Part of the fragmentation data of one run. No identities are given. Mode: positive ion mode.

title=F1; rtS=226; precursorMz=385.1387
m/e I(rel)
88.0212 15
88.0337 4
97.0267 5
134.0274 52
135.0243 5
136.0609 100
148.0646 5
149.0721 4
232.0004 4
233.8578 5
237.8969 5
274.9083 5
327.7403 5
332.0221 4
$$$$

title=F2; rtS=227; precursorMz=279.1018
m/e I(rel)
118.9449 20
136.9531 18
149.0243 100
153.9536 21
153.9566 27
176.9847 64
177.9873 12
179.0002 21
183.0390 18
194.9927 26
196.0020 16
203.0004 40
219.0535 36
238.0508 17
$$$$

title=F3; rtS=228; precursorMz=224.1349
m/e I(rel)
79.0561 32
89.0376 19
91.0530 94
93.0702 52
93.0793 30
95.0479 15
102.0496 39
103.0525 14
117.9600 17
121.0650 55
165.0547 100
185.0730 17
190.7999 24
224.1320 71
$$$$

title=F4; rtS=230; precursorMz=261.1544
m/e I(rel)
84.0439 25
90.9483 40
141.9581 30
148.9927 34
153.9547 59
157.9919 28
159.9644 57
159.9713 57
176.9860 100
177.0138 28
194.9930 70
205.0240 26
221.0117 26
228.1113 25
$$$$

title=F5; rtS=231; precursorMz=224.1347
m/e I(rel)
79.0527 7
88.0193 9
91.0553 48
92.0630 14
93.0681 30
116.0722 9
119.0448 20
121.0659 26
122.0676 15
164.0405 8
165.0554 100
165.0826 20
166.0602 13
196.1914 8
$$$$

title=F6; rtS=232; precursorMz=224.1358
m/e I(rel)
91.0574 75
92.0615 15
93.0688 43
93.0825 9
95.0602 15
107.0479 18
121.0643 44
129.1032 10
136.0623 14
165.0544 100
166.0904 12
170.0689 11
174.9829 10
179.0174 10
$$$$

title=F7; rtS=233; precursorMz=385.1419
m/e I(rel)
88.0219 15
109.0504 3
134.0270 96
135.0293 7
136.0614 100
137.0705 8
208.0954 4
216.9830 5
232.0634 3
239.0434 4
250.0739 22
259.2442 4
260.8759 4
365.0151 4
$$$$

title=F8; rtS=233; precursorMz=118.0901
m/e I(rel)
117.0473 11
118.0598 3
118.0857 100
118.1080 6
$$$$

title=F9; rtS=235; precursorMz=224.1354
m/e I(rel)
80.0562 10
91.0532 35
91.9470 10
92.0556 19
93.0694 36
119.0491 18
121.0633 41
135.0430 16
135.0936 9
136.0580 17
161.0758 11
163.0381 10
165.0551 100
166.0564 26
$$$$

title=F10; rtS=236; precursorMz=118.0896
m/e I(rel)
76.9329 15
104.7189 4
118.0868 100
$$$$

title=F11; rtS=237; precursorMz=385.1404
m/e I(rel)
88.0208 37
88.0782 9
133.9804 8
134.0289 54
136.0616 100
140.9181 8
172.9960 8
176.0721 8
244.8868 9
250.0709 13
254.9903 8
258.9091 8
272.9549 8
385.1362 19
$$$$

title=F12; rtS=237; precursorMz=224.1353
m/e I(rel)
91.0543 66
92.0586 10
93.0683 70
95.0524 12
103.0556 18
109.0520 11
114.9551 11
121.0626 34
145.0328 9
165.0558 100
166.0602 29
178.1235 10
201.1215 12
207.0588 12
$$$$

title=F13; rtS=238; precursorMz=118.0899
m/e I(rel)
90.0225 4
105.9349 14
106.9425 13
118.0866 100
$$$$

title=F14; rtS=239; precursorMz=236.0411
m/e I(rel)
95.0629 20
106.9925 32
125.0017 64
131.0394 21
132.9907 28
136.9522 19
152.9973 21
153.9623 27
158.9747 31
176.9848 100
188.0463 18
193.0271 58
217.1485 18
219.0392 28
$$$$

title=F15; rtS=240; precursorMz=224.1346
m/e I(rel)
84.0439 8
91.0552 49
93.0701 38
93.0852 11
118.9413 9
121.0650 40
127.0330 7
136.0579 7
163.0401 8
165.0544 100
165.0725 19
176.0842 8
185.0439 9
199.9703 7
$$$$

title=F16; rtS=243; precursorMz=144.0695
m/e I(rel)
84.9588 20
91.0625 8
98.0597 100
99.0547 5
99.0641 22
99.0746 16
100.0383 7
124.9676 8
131.9697 8
134.9922 5
136.9558 7
144.0684 6
$$$$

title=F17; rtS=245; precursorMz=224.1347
m/e I(rel)
72.0464 12
77.0382 14
79.0519 27
91.0532 49
92.0659 10
93.0707 72
103.0618 11
116.9861 11
121.0648 51
163.0401 11
165.0542 100
165.0753 11
204.0564 13
205.0898 13
$$$$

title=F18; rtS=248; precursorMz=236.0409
m/e I(rel)
96.0985 19
117.9567 22
125.0038 54
135.9705 28
136.9504 22
141.0672 20
152.9738 22
153.9808 24
162.9736 22
164.9751 19
174.9647 19
176.9831 100
193.0309 22
197.0737 19
$$$$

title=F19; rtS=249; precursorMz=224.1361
m/e I(rel)
79.0568 6
89.0383 11
91.0537 47
93.0696 48
93.0852 7
100.9145 7
118.0677 10
121.0662 60
136.9540 7
161.0738 6
163.0596 7
165.0531 100
165.0683 14
165.0813 20
$$$$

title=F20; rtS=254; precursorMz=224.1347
m/e I(rel)
79.0546 13
80.0603 7
91.0542 52
93.0694 100
94.0699 7
102.0897 7
118.0781 8
119.0495 40
121.0640 41
139.0256 7
165.0538 98
165.0642 20
165.0773 7
166.0534 18
$$$$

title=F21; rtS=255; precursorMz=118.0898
m/e I(rel)
84.9388 3
88.9394 13
102.0542 10
105.0403 17
118.0860 100
$$$$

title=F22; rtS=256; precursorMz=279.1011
m/e I(rel)
135.9459 18
136.9538 23
149.0239 79
153.9532 22
158.9741 15
176.9832 100
179.0001 23
197.0135 16
203.0002 16
219.0538 27
236.0280 16
236.0352 19
236.0668 15
238.0504 17
$$$$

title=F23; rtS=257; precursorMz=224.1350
m/e I(rel)
77.0379 7
79.0554 15
91.0531 18
91.0632 10
93.0700 61
102.0480 4
103.0525 4
119.0546 6
121.0652 55
155.0159 4
163.0381 5
165.0553 100
166.0556 15
209.1232 9
$$$$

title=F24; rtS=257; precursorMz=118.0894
m/e I(rel)
99.9358 8
109.8736 3
110.0132 4
118.0858 100
$$$$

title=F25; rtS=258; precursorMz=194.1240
m/e I(rel)
84.9600 10
97.0297 11
105.0779 10
106.9900 10
107.0508 100
107.0871 12
110.0743 10
121.0997 9
125.0052 9
133.0711 10
135.0436 50
136.0462 38
150.0912 29
151.0994 10
$$$$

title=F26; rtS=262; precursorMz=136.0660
m/e I(rel)
88.0437 10
92.0498 8
94.0405 24
94.0655 11
107.0470 6
109.0504 7
110.1449 3
114.0411 11
119.0352 100
120.0407 6
123.8713 3
124.1049 2
$$$$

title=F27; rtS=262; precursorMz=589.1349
m/e I(rel)
207.9881 42
223.9848 34
226.0018 27
248.9923 57
250.0008 100
262.0033 47
267.0011 30
268.0143 32
276.9873 22
339.0471 18
340.0336 77
342.0395 26
393.0344 28
453.0682 31
$$$$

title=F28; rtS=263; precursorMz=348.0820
m/e I(rel)
84.0439 6
98.9831 6
104.0698 5
119.0348 6
136.0621 100
137.0472 6
148.0404 7
162.1013 6
192.0686 5
205.9237 5
226.8954 8
250.0958 6
262.1087 6
317.0757 5
$$$$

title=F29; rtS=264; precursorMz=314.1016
m/e I(rel)
97.0285 27
119.0331 3
136.0617 100
137.0629 11
143.0145 3
148.0612 4
164.0570 12
178.0713 9
179.0380 3
248.0784 3
278.0762 4
296.0821 14
$$$$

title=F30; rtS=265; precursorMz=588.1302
m/e I(rel)
136.0623 21
207.9929 69
208.9929 21
226.0039 53
248.9962 24
250.0039 100
250.1210 31
267.0046 28
280.0015 23
280.0146 39
283.0011 26
340.0314 88
357.0415 30
382.0740 29
$$$$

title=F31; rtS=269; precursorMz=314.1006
m/e I(rel)
97.0290 39
136.0621 100
136.0979 12
137.0585 10
137.0705 9
149.0684 7
161.0272 10
164.0582 21
181.0982 7
187.0677 12
187.0999 10
187.1040 14
296.0774 9
296.1045 6
$$$$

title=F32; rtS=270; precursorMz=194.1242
m/e I(rel)
78.0365 3
107.0484 40
107.0612 14
107.0635 10
110.0823 3
122.0973 4
123.0413 4
133.0676 4
134.8909 4
135.0439 100
136.0481 7
137.0480 9
180.0635 5
194.1205 19
$$$$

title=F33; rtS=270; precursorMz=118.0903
m/e I(rel)
105.0403 44
114.0438 100
$$$$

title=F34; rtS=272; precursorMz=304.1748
m/e I(rel)
104.0479 9
113.0582 14
170.0846 13
171.0921 16
172.0932 8
199.0427 9
201.1026 100
239.1097 9
260.1681 15
260.1781 20
261.1841 13
267.1189 9
268.9233 8
291.0894 9
$$$$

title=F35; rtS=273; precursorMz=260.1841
m/e I(rel)
84.0457 44
153.9591 34
159.9728 54
174.9852 32
176.9852 100
179.0202 29
182.9845 25
194.9944 28
201.1051 32
203.0027 27
203.9918 27
205.0166 26
219.0228 30
240.1215 30
$$$$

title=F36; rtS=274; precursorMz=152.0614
m/e I(rel)
109.0502 13
109.0983 5
110.0346 21
110.0534 6
110.9997 6
128.0450 26
128.0635 12
134.0530 5
135.0207 4
135.0338 23
135.0491 10
135.0776 4
136.0316 8
152.0576 100
$$$$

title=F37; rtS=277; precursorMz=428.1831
m/e I(rel)
136.0646 61
147.0911 22
152.0550 22
176.0912 22
203.0803 26
208.0159 27
344.1240 53
344.1366 45
356.1287 22
374.1339 38
392.1463 88
392.1635 34
393.1513 33
410.1540 100
$$$$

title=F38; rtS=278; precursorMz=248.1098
m/e I(rel)
83.0601 49
92.0481 71
102.9655 41
107.0581 34
119.0615 37
129.0665 100
130.0678 43
132.0894 31
136.0794 32
136.9576 30
146.0467 30
162.0740 31
185.0668 43
231.0768 45
$$$$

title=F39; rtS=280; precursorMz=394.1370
m/e I(rel)
130.0493 24
130.0684 22
148.0749 21
174.0565 26
175.0405 64
175.0529 23
202.0506 77
203.0798 26
219.0754 28
221.0929 25
247.0703 33
248.0567 100
265.0792 92
333.1386 26
$$$$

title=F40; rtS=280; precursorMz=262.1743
m/e I(rel)
84.0411 7
85.0292 100
102.9655 9
104.9524 7
144.0997 9
145.0421 9
145.0518 19
153.9573 13
185.0817 12
187.0834 8
189.0889 7
200.9994 8
214.1004 7
250.1103 6
$$$$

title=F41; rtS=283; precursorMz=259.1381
m/e I(rel)
84.0441 30
100.9676 27
101.0608 26
130.0493 28
136.0610 24
175.0721 30
176.9858 100
177.9570 26
177.9787 29
178.9990 26
182.0616 30
187.0863 38
196.0950 24
204.1176 20
$$$$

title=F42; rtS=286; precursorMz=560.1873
m/e I(rel)
128.0193 11
156.0113 100
164.0164 16
182.0279 42
199.0687 8
210.0199 8
223.0509 12
269.0637 15
302.0827 10
356.0930 9
413.1142 8
431.1237 75
432.1301 12
542.1587 22
$$$$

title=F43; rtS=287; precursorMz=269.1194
m/e I(rel)
110.0342 10
135.0319 6
136.0627 35
136.0860 5
152.0577 100
152.0833 5
153.0392 27
153.0611 7
153.0855 5
154.0530 4
183.1310 4
188.1051 5
212.9507 7
235.1119 5
$$$$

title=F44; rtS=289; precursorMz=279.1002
m/e I(rel)
128.0174 20
132.9913 28
136.9531 21
149.0245 84
150.0251 21
153.9568 70
156.0092 29
176.9842 100
178.9982 24
183.0370 26
197.0101 26
203.0061 21
219.0582 72
238.0515 23
$$$$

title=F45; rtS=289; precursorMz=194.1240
m/e I(rel)
95.0481 6
96.0505 4
105.0675 3
107.0493 49
108.0536 9
124.0742 3
133.0588 4
135.0434 100
135.0671 13
135.0865 4
138.0678 6
143.0761 3
143.0853 3
163.0655 4
$$$$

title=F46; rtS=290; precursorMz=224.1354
m/e I(rel)
81.0331 10
91.0527 46
91.0649 14
93.0722 45
93.0862 13
96.0800 10
144.0629 9
144.0813 11
163.0372 15
165.0547 100
165.0752 15
166.0569 18
202.1018 11
202.1182 14
$$$$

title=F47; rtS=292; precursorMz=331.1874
m/e I(rel)
103.0546 18
120.0810 100
121.0833 11
143.0715 4
156.0808 5
158.0976 9
166.0864 68
167.0862 5
185.0700 5
185.1069 14
186.1135 20
187.1226 4
202.1046 4
286.1567 6
$$$$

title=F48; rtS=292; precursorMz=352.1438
m/e I(rel)
84.0454 8
120.0822 29
144.0788 8
148.0220 9
166.0880 20
170.0813 26
188.0662 8
231.0547 17
231.0586 16
249.0694 21
250.1189 11
290.1358 46
291.1295 8
308.1409 100
$$$$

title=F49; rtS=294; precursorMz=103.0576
m/e I(rel)
81.0344 100
86.0116 88
88.0308 94
$$$$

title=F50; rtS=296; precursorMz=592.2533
m/e I(rel)
84.0447 6
121.0763 40
166.0840 5
167.0884 4
187.0903 6
188.0883 5
232.1063 22
233.0960 7
250.1178 100
250.1698 4
251.1242 21
252.1231 8
303.0996 4
592.2618 4
$$$$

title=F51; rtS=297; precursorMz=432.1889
m/e I(rel)
120.0815 82
130.0529 14
145.0587 13
166.0872 100
166.1017 27
167.0904 27
177.0364 10
187.1133 10
250.0862 15
274.0968 13
274.1119 14
287.7845 11
385.0913 11
386.1424 10
$$$$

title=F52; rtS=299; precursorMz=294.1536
m/e I(rel)
84.0474 12
103.0572 35
120.0816 100
124.0452 8
130.0499 31
139.0869 10
147.0747 40
149.0227 16
162.0917 12
214.1161 9
231.0454 8
246.0981 8
277.1075 19
277.1164 16
$$$$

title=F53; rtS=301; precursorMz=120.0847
m/e I(rel)
75.0222 11
93.0704 14
99.9480 9
103.0552 77
104.0566 33
105.0371 14
118.0860 100
120.0822 33
$$$$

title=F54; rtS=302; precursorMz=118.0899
m/e I(rel)
90.9515 3
92.0527 5
94.0655 6
103.0550 15
105.0403 8
118.0874 100
$$$$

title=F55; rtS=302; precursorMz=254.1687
m/e I(rel)
91.0539 10
94.0648 7
98.0597 7
116.0653 8
121.1015 9
122.0962 6
125.0679 8
171.0262 8
192.0620 11
193.0846 20
194.1388 9
195.1122 100
195.1341 18
196.1185 7
$$$$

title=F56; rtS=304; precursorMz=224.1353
m/e I(rel)
79.0497 13
91.0539 72
93.0701 57
95.0496 13
103.0518 12
115.0562 17
121.0643 11
162.0541 40
163.0373 22
165.0557 100
166.0564 14
167.0349 15
180.0667 67
209.0459 44
$$$$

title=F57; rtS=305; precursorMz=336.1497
m/e I(rel)
98.9527 9
125.0172 14
131.0472 16
157.0850 9
180.1478 10
186.0698 10
193.0265 15
203.1041 10
215.0639 15
228.1321 10
233.0725 100
233.1046 12
254.8877 9
292.1440 81
$$$$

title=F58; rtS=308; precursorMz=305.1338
m/e I(rel)
83.0598 39
84.0554 15
95.0608 21
106.0649 29
149.0684 15
178.0919 26
202.0989 40
216.0783 16
219.1235 100
226.1066 16
232.0307 30
263.1482 19
270.0804 26
288.0654 29
$$$$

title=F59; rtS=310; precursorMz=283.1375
m/e I(rel)
91.0547 25
110.0356 8
119.0487 15
130.0499 18
130.0647 11
136.0621 13
137.0599 100
137.0741 17
153.0406 21
154.0862 30
220.0929 17
236.0916 11
237.1199 9
266.1008 53
$$$$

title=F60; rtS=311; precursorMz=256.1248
m/e I(rel)
85.0270 100
95.0062 23
95.0823 20
98.0623 20
118.0581 22
130.0518 38
135.0786 28
153.0741 25
162.0545 20
182.0905 37
194.1032 30
198.1086 34
208.0612 20
256.1253 46
$$$$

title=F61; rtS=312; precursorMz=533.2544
m/e I(rel)
85.0856 27
168.0764 28
172.1036 27
211.0843 100
225.1018 51
240.0982 36
240.1153 59
241.1027 67
252.1019 39
252.1256 44
368.1688 39
386.1820 33
416.0635 56
515.2337 52
$$$$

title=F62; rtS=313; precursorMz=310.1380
m/e I(rel)
121.0289 23
130.0808 26
133.0888 25
198.0979 24
199.0946 22
217.1034 24
236.0659 29
238.0787 25
238.1047 32
264.1076 24
264.1216 48
264.1773 21
274.1018 23
292.1141 100
$$$$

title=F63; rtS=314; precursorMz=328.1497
m/e I(rel)
91.0539 11
120.0826 16
132.0778 13
144.0824 8
166.0862 30
178.0857 11
264.1241 39
265.1243 12
282.1347 9
286.1597 8
292.1165 60
293.1261 9
310.1292 100
311.1349 17
$$$$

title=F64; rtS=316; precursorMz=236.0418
m/e I(rel)
99.0684 17
110.0694 19
118.0644 45
125.0022 63
133.0835 19
135.9687 26
144.1015 17
152.9954 21
153.9675 18
176.9856 100
177.0572 42
179.0748 27
192.0665 24
202.1301 17
$$$$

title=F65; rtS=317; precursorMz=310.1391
m/e I(rel)
84.0440 27
94.0677 26
116.0487 69
120.0435 29
130.0648 35
132.0821 36
143.0661 30
162.0546 100
163.0630 95
166.0817 43
246.1101 37
262.0639 37
264.1256 30
282.1375 26
$$$$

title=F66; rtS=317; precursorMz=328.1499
m/e I(rel)
91.0539 12
103.0548 16
120.0818 39
130.0652 12
132.0797 17
144.0810 10
166.0869 30
246.1120 10
264.1248 43
265.1279 10
292.1161 72
293.1190 17
310.1291 100
311.1328 22
$$$$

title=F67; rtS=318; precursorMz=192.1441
m/e I(rel)
89.0369 14
90.0451 13
93.0320 6
95.0509 11
96.0640 6
97.0086 5
105.0709 100
106.0721 20
107.0484 34
119.0866 5
125.0028 16
133.0651 81
135.0438 69
136.0597 6
$$$$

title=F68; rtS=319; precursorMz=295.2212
m/e I(rel)
83.0365 11
96.0445 13
100.0827 11
137.0737 28
152.0528 21
152.0593 21
152.0707 18
153.0421 24
182.1348 12
230.0913 14
236.1685 35
278.1884 100
279.1900 19
293.1616 23
$$$$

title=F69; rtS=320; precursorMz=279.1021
m/e I(rel)
84.0435 23
121.0736 36
132.9913 20
149.0230 100
153.9566 47
158.9728 18
176.9834 64
179.0009 23
194.9942 34
197.0092 18
202.9989 23
205.0140 18
219.0576 51
238.1204 27
$$$$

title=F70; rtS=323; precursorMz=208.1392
m/e I(rel)
103.0559 29
103.0772 35
105.0717 17
107.0391 19
107.0486 33
118.0664 17
136.0776 20
149.0594 100
150.0606 18
165.0340 19
168.0546 18
191.0770 20
206.1083 23
208.1373 17
$$$$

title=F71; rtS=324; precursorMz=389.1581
m/e I(rel)
101.1068 34
149.0258 64
155.0635 30
169.0827 72
175.0842 60
183.0792 31
190.0922 30
201.0976 49
260.1035 100
261.0837 29
344.1219 53
345.8933 31
353.1080 36
387.1361 53
$$$$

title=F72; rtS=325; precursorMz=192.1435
m/e I(rel)
77.0395 11
90.0460 10
103.0547 21
105.0696 76
107.0467 29
107.0613 5
133.0649 100
133.0841 13
134.0619 7
134.0711 7
135.0446 44
135.0556 9
135.0670 7
192.1396 40
$$$$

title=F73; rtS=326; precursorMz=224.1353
m/e I(rel)
89.0366 11
91.0534 77
93.0699 34
120.0532 15
120.0759 8
121.0678 14
121.0811 9
122.0669 11
163.0382 12
165.0564 100
166.0582 9
169.0284 8
205.0991 14
213.1160 8
$$$$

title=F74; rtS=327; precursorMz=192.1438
m/e I(rel)
77.0390 5
79.0557 9
89.0443 10
90.0467 9
90.0559 4
103.0560 17
105.0703 78
106.0699 10
107.0477 17
133.0639 100
133.0755 23
134.0678 20
135.0448 61
192.1421 46
$$$$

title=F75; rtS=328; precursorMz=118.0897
m/e I(rel)
96.0355 12
100.9930 3
113.9626 9
118.0862 100
$$$$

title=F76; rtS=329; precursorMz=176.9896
m/e I(rel)
76.8900 5
91.0580 52
117.0556 35
125.0258 20
130.0634 25
131.0744 32
132.0799 100
132.0999 26
133.0870 11
135.9455 27
146.9955 15
152.9965 21
160.0772 52
$$$$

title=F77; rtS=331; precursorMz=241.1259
m/e I(rel)
116.0688 10
118.0639 10
120.0810 10
132.0801 20
133.0878 10
134.0967 66
144.0799 41
146.0835 9
149.1022 12
161.1063 100
162.0928 17
162.1102 11
178.0852 39
206.0817 9
$$$$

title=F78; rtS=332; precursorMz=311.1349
m/e I(rel)
119.0498 61
145.0789 29
161.1024 40
165.0534 46
180.0532 32
182.0795 100
182.1041 53
183.1041 29
209.0881 30
245.1168 29
257.0601 30
294.1205 57
303.9744 30
309.1602 41
$$$$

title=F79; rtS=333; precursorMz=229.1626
m/e I(rel)
114.0836 85
127.0416 87
139.0238 95
139.0544 69
141.1017 85
143.0505 69
144.0795 79
158.0246 77
167.0658 82
184.0706 74
195.1058 87
204.9364 72
207.0566 87
227.1090 100
$$$$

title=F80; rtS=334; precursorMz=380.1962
m/e I(rel)
88.0209 15
108.0424 4
110.0775 4
130.0536 5
134.0264 15
149.0740 6
179.0819 4
204.1198 6
250.1239 100
250.1494 10
293.1302 4
314.2255 4
362.1740 35
363.1779 4
$$$$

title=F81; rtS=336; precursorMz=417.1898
m/e I(rel)
118.0847 100
124.0776 78
156.0822 83
158.0785 59
183.0461 59
191.0791 70
208.0910 56
232.0471 56
239.0955 66
288.1398 87
311.9908 58
398.1587 72
399.1720 67
404.1492 59
$$$$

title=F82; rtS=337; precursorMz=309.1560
m/e I(rel)
79.0649 65
84.0818 65
90.9457 63
93.0453 81
131.0586 65
140.0699 90
159.0828 65
179.0824 88
192.1336 100
219.8730 63
250.9511 81
251.1063 65
263.1432 67
293.1144 63
$$$$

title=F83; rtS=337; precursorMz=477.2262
m/e I(rel)
157.0781 17
159.0847 23
180.0635 14
202.0973 18
220.1189 16
258.0766 60
271.1035 17
272.1110 36
417.1647 56
417.1835 100
417.2502 18
418.1799 51
418.6739 13
475.2196 14
$$$$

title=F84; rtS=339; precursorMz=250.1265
m/e I(rel)
84.0519 7
89.0376 7
91.0563 11
104.0502 22
106.0665 7
118.0639 6
121.0779 100
130.0511 8
159.0847 7
186.1027 14
187.0861 40
232.1085 54
233.0917 7
233.1082 8
$$$$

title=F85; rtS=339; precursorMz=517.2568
m/e I(rel)
84.0454 3
121.0759 37
122.0776 2
130.0474 2
187.0862 7
232.1084 26
232.1266 5
233.0920 4
233.1064 5
250.1187 100
251.1219 12
$$$$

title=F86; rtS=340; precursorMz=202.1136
m/e I(rel)
84.9619 93
90.0486 56
95.0479 56
98.0214 58
117.9600 60
118.0398 58
137.0956 60
148.9885 78
157.0893 60
159.9732 100
175.0901 96
176.9812 58
185.1043 60
200.0418 69
$$$$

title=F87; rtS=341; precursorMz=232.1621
m/e I(rel)
85.0284 100
86.0315 10
144.1028 8
173.0821 24
174.0845 7
$$$$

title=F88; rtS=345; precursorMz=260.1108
m/e I(rel)
84.0452 14
104.0472 17
106.0641 11
121.0774 100
122.0796 11
130.0519 13
141.9596 11
176.9840 23
177.9682 10
187.0883 46
214.0978 11
232.1089 53
233.0950 30
233.1096 19
$$$$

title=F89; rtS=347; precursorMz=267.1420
m/e I(rel)
84.0442 18
91.0553 13
93.0712 7
103.0541 13
121.0648 100
121.0881 5
122.0695 11
130.0496 22
138.0914 15
175.0879 4
181.0965 6
221.1300 14
250.1075 33
251.1110 8
$$$$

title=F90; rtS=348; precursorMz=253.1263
m/e I(rel)
80.0480 8
87.0432 26
91.0526 9
115.0548 9
125.0724 32
135.0685 10
147.0818 11
162.0785 28
167.0824 100
168.0861 15
191.0826 7
192.0506 10
193.0853 33
206.0641 10
$$$$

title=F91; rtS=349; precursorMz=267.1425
m/e I(rel)
84.0437 15
91.0545 7
93.0690 4
103.0532 12
121.0653 100
121.0926 3
122.0681 15
130.0497 18
138.0923 19
139.0953 2
221.1275 13
222.0774 2
250.1068 32
251.1103 7
$$$$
